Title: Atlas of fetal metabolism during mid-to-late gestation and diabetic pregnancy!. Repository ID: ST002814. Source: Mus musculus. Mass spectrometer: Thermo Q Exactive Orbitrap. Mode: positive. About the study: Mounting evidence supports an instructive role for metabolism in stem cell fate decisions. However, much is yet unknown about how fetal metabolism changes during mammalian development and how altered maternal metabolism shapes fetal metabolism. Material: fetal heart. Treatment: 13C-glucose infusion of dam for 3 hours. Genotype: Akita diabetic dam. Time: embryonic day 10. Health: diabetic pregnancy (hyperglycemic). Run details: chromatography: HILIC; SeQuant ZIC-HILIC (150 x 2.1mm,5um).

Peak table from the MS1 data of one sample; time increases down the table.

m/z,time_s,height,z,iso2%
291.017,522,2.3e4,-,-
275.039,522,2.1e4,-,-
175.083,522,1.9e4,-,-
182.066,522,1.9e4,-,-
263.088,522,1.6e4,-,-
146.027,522,1.6e4,-,-
256.007,522,1.3e4,-,-
235.169,522,1.2e4,-,-
282.222,522,1.2e4,-,-
633.081,522,1.2e4,-,-
208.181,522,1.1e4,-,-
165.114,522,1.1e4,-,-
316.066,522,1.1e4,-,-
125.038,522,1.0e4,-,-
204.087,525,2.2e5,1,-
171.006,525,1.9e5,-,-
191.067,525,1.5e5,-,-
615.155,525,1.3e5,1,-
212.087,525,1.2e5,-,-
188.032,525,1.1e5,-,-
90.092,525,7.2e4,-,-
382.041,525,6.0e4,-,-
212.054,525,5.1e4,-,-
404.023,525,3.9e4,-,-
272.088,525,3.3e4,-,-
237.996,525,2.9e4,-,-
174.016,525,2.8e4,-,-
422.036,525,2.8e4,-,-
442.186,525,2.7e4,-,-
613.105,525,2.5e4,-,-
212.117,525,2.3e4,-,-
195.043,525,2.2e4,-,-
176.067,525,2.2e4,-,-
515.149,525,2.2e4,-,-
241.031,525,2.1e4,-,-
646.042,525,2.0e4,-,-
631.136,525,1.9e4,-,-
450.019,525,1.7e4,-,-
233.027,525,1.6e4,-,-
255.065,525,1.5e4,-,-
401.248,525,1.5e4,-,-
213.160,525,1.4e4,-,-
380.124,525,1.4e4,-,-
332.044,525,1.0e4,-,-
305.146,525,1.0e4,-,-
229.155,525,9.5e3,-,-
200.201,525,9.4e3,-,-
415.211,525,9.4e3,-,-
217.155,528,1.3e5,1,-
169.025,528,7.7e4,-,-
212.075,528,3.7e4,-,-
262.069,528,3.3e4,-,-
186.051,528,3.3e4,-,-
192.988,528,2.9e4,-,-
185.056,528,1.8e4,-,-
146.081,528,1.3e4,-,-
342.202,528,1.3e4,-,-
189.114,528,1.2e4,-,-
310.087,528,1.2e4,-,-
288.253,528,9.1e3,-,-
235.093,532,1.6e5,1,-
375.044,532,8.1e4,-,-
749.109,532,7.8e4,-,-
257.153,532,4.7e4,-,-
312.025,532,3.7e4,-,-
413.029,532,3.3e4,-,-
103.062,532,2.1e4,-,-
292.114,532,1.9e4,-,-
569.057,532,1.8e4,-,-
347.168,532,1.6e4,-,-
469.106,532,1.5e4,-,-
300.039,532,1.1e4,-,-
232.141,535,1.0e5,-,-
325.093,535,9.4e4,-,-
494.082,535,8.7e4,-,-
185.991,535,7.3e4,-,-
422.124,535,6.6e4,-,-
327.009,535,5.3e4,-,-
382.135,535,4.8e4,-,-
204.135,535,4.2e4,-,-
262.027,535,3.4e4,-,-
246.049,535,3.2e4,-,-
241.986,535,3.0e4,-,-
382.201,535,2.9e4,-,-
205.023,535,2.6e4,-,-
262.151,535,2.0e4,-,-
156.070,535,2.0e4,-,-
142.046,535,1.5e4,-,-
261.121,535,1.4e4,-,-
299.306,535,1.3e4,-,-
171.088,535,1.2e4,-,-
276.156,538,2.1e5,-,-
220.004,538,1.5e5,-,-
446.047,538,1.3e5,-,-
565.084,538,1.2e5,-,-
343.012,538,1.2e5,-,-
205.035,538,7.1e4,-,-
212.106,538,6.9e4,-,-
349.055,538,6.3e4,1,-
179.983,538,4.3e4,-,-
375.096,538,3.1e4,-,-
241.049,538,2.2e4,-,-
190.050,538,1.4e4,-,-
245.090,538,1.2e4,-,-
87.092,538,1.1e4,-,-
262.104,541,1.4e5,1,-
268.103,541,6.8e4,-,-
299.970,541,5.8e4,-,-
203.053,541,5.7e4,-,-
141.981,541,3.7e4,-,-
160.108,541,3.7e4,-,-
142.032,541,3.5e4,-,-
142.021,541,3.2e4,-,-
142.044,541,3.1e4,-,-
131.118,541,2.8e4,-,-
283.967,541,2.6e4,-,-
143.024,541,2.4e4,-,-
522.203,541,2.1e4,-,-
142.050,541,2.0e4,-,-
142.034,541,1.6e4,-,-
392.112,541,1.6e4,-,-
624.084,541,9.9e3,-,-
113.108,541,9.4e3,-,-
128.107,541,8.8e3,-,-
186.113,541,7.5e3,-,-
502.945,545,8.3e4,-,-
261.985,545,7.9e4,-,-
379.936,545,7.2e4,-,-
221.077,545,5.0e4,-,-
212.179,545,3.9e4,-,-
457.926,545,3.8e4,-,-
180.087,545,3.3e4,-,-
142.008,545,3.1e4,-,-
210.061,545,2.9e4,-,-
372.046,545,2.7e4,-,-
231.027,545,1.9e4,-,-
571.881,545,1.7e4,-,-
338.077,545,1.4e4,-,-
212.119,545,1.0e4,-,-
230.042,545,8.2e3,-,-
198.097,548,2.7e5,1,-
459.903,548,2.7e5,-,-
184.024,548,1.8e5,1,-
335.074,548,8.7e4,-,-
481.885,548,5.9e4,-,-
557.880,548,4.3e4,-,-
248.053,548,4.0e4,-,-
104.079,548,3.9e4,-,-
240.003,548,3.4e4,-,-
213.016,548,3.3e4,-,-
359.962,548,3.2e4,-,-
410.123,548,2.7e4,-,-
200.019,548,2.4e4,-,-
248.088,548,2.2e4,-,-
257.149,548,2.1e4,-,-
253.009,548,1.9e4,-,-
97.029,548,1.4e4,-,-
715.155,548,7.5e3,-,-
173.081,548,7.0e3,-,-
107.071,548,6.8e3,-,-
338.086,552,2.1e5,1,-
324.059,552,1.1e5,1,-
116.011,552,1.0e5,-,-
140.011,552,5.9e4,-,-
104.136,552,5.8e4,-,-
402.056,552,2.7e4,-,-
337.116,552,2.5e4,-,-
104.112,552,2.1e4,-,-
697.217,552,1.9e4,-,-
279.048,552,1.9e4,-,-
294.938,552,1.8e4,-,-
417.927,552,1.1e4,-,-
145.050,552,9.6e3,-,-
264.144,552,8.7e3,-,-
433.887,555,2.6e5,1,-
98.985,555,2.0e5,-,-
531.864,555,9.1e4,-,-
514.838,555,8.6e4,-,-
218.943,555,7.3e4,-,-
120.967,555,7.2e4,-,-
400.901,555,6.8e4,-,-
414.897,555,4.1e4,-,-
629.841,555,3.5e4,-,-
239.925,555,2.8e4,-,-
626.816,555,2.8e4,-,-
653.787,555,2.4e4,-,-
658.742,555,2.4e4,-,-
260.053,555,2.2e4,-,-
612.814,555,2.0e4,-,-
109.029,555,1.9e4,-,-
319.891,555,1.9e4,-,-
142.087,555,1.8e4,-,-
399.904,555,1.6e4,-,-
148.097,555,1.5e4,-,-
732.774,555,1.4e4,-,-
422.883,555,1.2e4,-,-
324.847,555,1.2e4,-,-
556.794,555,1.1e4,-,-
710.791,555,9.9e3,-,-
620.800,555,8.1e3,-,-
180.102,555,6.9e3,-,-
438.843,558,2.2e5,1,-
243.027,558,1.4e5,1,8
414.884,558,1.2e5,1,12
336.894,558,1.1e5,-,-
366.081,558,6.4e4,-,-
528.839,558,5.6e4,-,-
104.104,558,4.8e4,-,-
654.770,558,4.7e4,-,-
174.040,558,4.0e4,-,-
536.820,558,4.0e4,-,-
389.132,558,3.2e4,-,-
207.006,558,2.5e4,-,-
104.094,558,2.4e4,-,-
540.834,558,2.2e4,-,-
454.816,558,2.2e4,-,-
634.797,558,2.1e4,-,-
173.986,558,1.9e4,-,-
104.121,558,1.8e4,-,-
246.037,558,1.8e4,-,-
161.993,558,1.7e4,-,-
573.820,558,1.7e4,-,-
104.103,558,1.4e4,-,-
198.076,558,1.4e4,-,-
671.797,558,1.4e4,-,-
512.861,558,1.3e4,-,-
225.016,558,1.3e4,-,-
638.811,558,1.1e4,-,-
215.103,558,1.1e4,-,-
244.880,558,1.1e4,-,-
727.817,558,1.0e4,-,-
112.051,558,1.0e4,-,-
280.070,558,9.2e3,-,-
248.113,558,8.6e3,-,-
476.798,558,6.9e3,-,-
278.064,562,1.1e5,-,-
171.006,562,1.0e5,-,-
353.921,562,8.5e4,-,-
205.082,562,6.2e4,-,-
104.119,562,3.6e4,-,-
188.032,562,3.6e4,-,-
460.824,562,2.6e4,-,-
469.050,562,1.5e4,-,-
174.016,562,1.4e4,-,-
480.937,562,1.3e4,-,-
656.778,562,1.3e4,-,-
545.045,562,1.3e4,-,-
557.860,562,1.0e4,-,-
249.046,562,9.4e3,-,-
88.058,562,6.6e3,-,-
122.060,562,5.9e3,-,-
261.037,565,2.2e5,1,-
283.019,565,1.1e5,-,-
256.928,565,8.7e4,-,-
430.862,565,5.3e4,-,-
184.036,565,5.0e4,-,-
436.879,565,3.1e4,-,-
192.988,565,2.5e4,-,-
676.753,565,2.1e4,-,-
264.047,565,1.9e4,-,-
205.155,565,1.9e4,-,-
267.057,565,1.9e4,-,-
534.857,565,1.5e4,-,-
578.775,565,1.4e4,-,-
570.795,565,1.3e4,-,-
282.101,565,1.2e4,-,-
562.816,565,1.1e4,-,-
558.802,565,1.0e4,-,-
298.993,565,9.7e3,-,-
281.074,565,9.7e3,-,-
285.026,565,9.4e3,-,-
284.084,565,8.3e3,-,-
201.062,565,7.9e3,-,-
104.083,565,6.1e3,-,-
112.076,565,6.1e3,-,-
358.876,568,8.3e4,-,-
338.902,568,4.2e4,-,-
228.123,568,2.9e4,-,-
436.866,568,2.8e4,-,-
273.954,568,2.4e4,-,-
209.993,568,2.1e4,-,-
404.112,568,1.9e4,-,-
256.899,568,1.5e4,-,-
554.817,568,1.5e4,-,-
265.112,568,1.3e4,-,-
648.798,568,1.3e4,-,-
192.966,568,1.3e4,-,-
219.006,568,1.0e4,-,-
550.821,568,9.5e3,-,-
668.772,568,9.2e3,-,-
418.843,568,7.7e3,-,-
649.930,568,7.5e3,-,-
177.087,568,7.4e3,-,-
290.064,568,7.3e3,-,-
83.061,568,5.4e3,-,-
408.107,572,1.1e5,1,-
240.925,572,7.5e4,-,-
273.037,572,6.9e4,1,-
278.910,572,6.6e4,-,-
291.048,572,4.9e4,-,-
313.030,572,4.0e4,-,-
308.074,572,2.6e4,-,-
373.911,572,2.6e4,-,-
357.934,572,2.5e4,-,-
189.135,572,1.5e4,-,-
460.867,572,1.3e4,-,-
452.843,572,1.2e4,-,-
416.112,572,1.0e4,-,-
198.113,572,9.6e3,-,-
456.840,572,9.4e3,-,-
416.873,572,8.1e3,-,-
458.861,572,7.7e3,-,-
396.861,572,6.7e3,-,-
191.066,575,1.7e5,1,-
226.056,575,1.5e5,1,-
665.040,575,5.9e4,1,21
212.012,575,5.1e4,-,-
502.987,575,3.2e4,-,-
478.835,575,3.0e4,-,-
213.048,575,2.7e4,-,-
380.858,575,2.5e4,-,-
303.048,575,2.0e4,-,-
160.036,575,1.5e4,-,-
240.071,575,9.3e3,-,-
332.885,575,8.0e3,-,-
684.256,575,7.4e3,-,-
316.895,575,7.0e3,-,-
165.019,575,6.4e3,-,-
405.010,579,1.7e5,1,7
291.130,579,1.4e5,1,-
422.036,579,1.2e5,1,8
589.045,579,8.8e4,1,20
587.099,579,6.2e4,1,24
231.011,579,5.4e4,-,-
590.109,579,4.6e4,-,-
186.016,579,4.1e4,-,-
212.055,579,2.7e4,-,-
273.148,579,2.7e4,-,-
687.022,579,2.7e4,1,-
117.103,579,2.7e4,-,-
278.019,579,2.1e4,-,-
246.985,579,2.0e4,-,-
567.062,579,1.9e4,-,-
592.055,579,1.4e4,-,-
198.028,579,1.4e4,-,-
611.026,579,1.4e4,-,-
205.119,579,1.1e4,-,-
428.080,579,1.1e4,-,-
426.991,579,1.1e4,-,-
595.065,579,1.1e4,-,-
185.019,579,1.0e4,-,-
183.029,579,9.5e3,-,-
605.018,579,9.1e3,-,-
300.192,579,9.0e3,-,-
128.071,579,7.2e3,-,-
262.238,579,6.8e3,-,-
175.144,582,1.5e5,1,-
242.642,582,2.9e4,-,-
366.097,582,2.4e4,-,-
252.993,582,1.7e4,-,-
254.087,582,1.6e4,-,-
420.107,582,8.2e3,-,-
146.118,582,6.8e3,-,-
270.082,582,6.6e3,-,-
217.988,582,6.2e3,-,-
262.144,582,5.6e3,-,-
364.065,586,2.0e5,1,7
100.113,586,8.1e4,-,-
570.999,586,5.0e4,1,18
212.132,586,4.4e4,-,-
529.988,586,4.2e4,-,-
386.047,586,2.9e4,-,-
316.961,586,2.7e4,-,-
725.926,586,1.9e4,-,-
525.030,586,1.8e4,-,-
605.980,586,1.5e4,-,-
379.916,586,1.4e4,-,-
152.056,586,9.8e3,-,-
250.129,586,9.2e3,-,-
747.909,586,9.0e3,-,-
166.087,586,7.7e3,-,-
289.115,586,7.5e3,-,-
177.051,589,2.4e5,1,7
134.118,589,2.3e5,1,-
427.095,589,1.6e5,1,8
319.114,589,8.6e4,-,-
183.040,589,4.7e4,-,-
199.033,589,3.8e4,-,-
538.084,589,2.5e4,-,-
222.109,589,2.5e4,-,-
449.077,589,2.4e4,-,-
627.948,589,2.1e4,-,-
321.058,589,1.8e4,-,-
529.970,589,1.8e4,1,-
341.096,589,1.3e4,-,-
218.029,589,1.2e4,-,-
212.069,589,8.7e3,-,-
360.884,589,8.7e3,-,-
343.040,589,8.6e3,-,-
184.134,589,6.9e3,-,-
